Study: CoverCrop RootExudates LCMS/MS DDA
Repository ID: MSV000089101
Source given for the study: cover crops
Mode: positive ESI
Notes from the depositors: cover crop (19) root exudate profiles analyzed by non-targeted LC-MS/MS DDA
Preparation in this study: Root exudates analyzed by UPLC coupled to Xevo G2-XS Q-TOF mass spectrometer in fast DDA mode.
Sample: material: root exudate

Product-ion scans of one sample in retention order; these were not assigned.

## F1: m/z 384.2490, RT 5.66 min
VS (above 50% of base peak): 114.094 / 209.172 / 213.198. S (15-50%): 100.112 / 100.118 / 112.073 / 112.114 / 148.116 / 183.069 / 209.161 / 210.141 / 210.150 / 211.154 / 220.191 / 222.129 / 224.160 / 228.177 / 249.208 / 266.218 / 286.102 / 322.244 / 323.249.

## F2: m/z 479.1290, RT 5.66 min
VS (above 50% of base peak): 265.108. M (4-15%): 207.067 / 266.107 / 266.118.

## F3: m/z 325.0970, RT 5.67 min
VS (above 50% of base peak): 117.017 / 125.031 / 174.071 / 185.039 / 195.122 / 200.077 / 211.165 / 213.203 / 223.114 / 250.106 / 251.087 / 251.148 / 265.115 / 325.100. S (15-50%): 111.051 / 147.097 / 166.123 / 222.093 / 238.158 / 251.103 / 266.116 / 307.118.

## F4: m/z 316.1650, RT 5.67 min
VS (above 50% of base peak): 189.054 / 224.115 / 242.127 / 263.146 / 281.156. S (15-50%): 189.092 / 198.107 / 199.105 / 211.117 / 212.112 / 214.130 / 215.108 / 223.114 / 224.128 / 241.117 / 280.178. M (4-15%): 171.110 / 193.111 / 200.115 / 213.124 / 220.125 / 235.144.

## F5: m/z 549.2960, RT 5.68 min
VS (above 50% of base peak): 89.057 / 133.085 / 144.079 / 549.294. S (15-50%): 87.043 / 133.091 / 144.074 / 166.091 / 177.106 / 177.113 / 188.104 / 210.113 / 210.145 / 221.140 / 311.257 / 419.228. M (4-15%): 251.088 / 253.195 / 351.256 / 389.713 / 415.254 / 517.332.

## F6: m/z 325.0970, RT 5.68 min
VS (above 50% of base peak): 109.065 / 110.077 / 114.087 / 147.011 / 225.156 / 229.092 / 238.054 / 251.084 / 251.117 / 263.193 / 266.111 / 282.037 / 307.108. S (15-50%): 172.154 / 197.091 / 202.006 / 227.093 / 234.059 / 256.165 / 276.152 / 284.056 / 307.237.

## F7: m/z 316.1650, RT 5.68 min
VS (above 50% of base peak): 189.058 / 214.128 / 215.107 / 223.109 / 224.112 / 242.122 / 281.154. S (15-50%): 189.094 / 193.105 / 197.104 / 198.109 / 199.108 / 200.113 / 203.107 / 220.126 / 222.100 / 224.123 / 241.128 / 242.139 / 263.142 / 280.176 / 299.172.

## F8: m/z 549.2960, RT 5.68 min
VS (above 50% of base peak): 89.063 / 133.086 / 144.079. S (15-50%): 122.063 / 166.089 / 177.117 / 188.104 / 189.114 / 223.132 / 518.335 / 549.300. M (4-15%): 112.054 / 114.092 / 133.095 / 145.078 / 177.106 / 193.053 / 207.062 / 275.212 / 458.310 / 517.319 / 521.349.

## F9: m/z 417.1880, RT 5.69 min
VS (above 50% of base peak): 359.207 / 399.199. S (15-50%): 400.196. M (4-15%): 89.062 / 114.094 / 133.091 / 213.167 / 220.187 / 229.048 / 254.133 / 275.110 / 336.211 / 360.208 / 393.222 / 399.222 / 400.314 / 400.328.

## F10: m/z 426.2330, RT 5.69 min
VS (above 50% of base peak): 215.108. S (15-50%): 166.161 / 243.106 / 368.226. M (4-15%): 114.094 / 149.026 / 171.115 / 196.168 / 199.108 / 207.075 / 209.175 / 216.108 / 225.092 / 243.095 / 244.109 / 261.114 / 281.139 / 296.268 / 339.231 / 362.213 / 385.159 / 426.231.

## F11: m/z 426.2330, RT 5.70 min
VS (above 50% of base peak): 215.107 / 243.103. S (15-50%): 166.163 / 216.113 / 368.242. M (4-15%): 114.095 / 171.115 / 182.152 / 189.092 / 197.093 / 199.111 / 213.196 / 225.090 / 261.121 / 299.163 / 301.729 / 313.148 / 313.781 / 362.203 / 368.220 / 369.226 / 408.260.

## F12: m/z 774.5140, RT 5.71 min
VS (above 50% of base peak): 774.521. W (below 4%): 774.418.
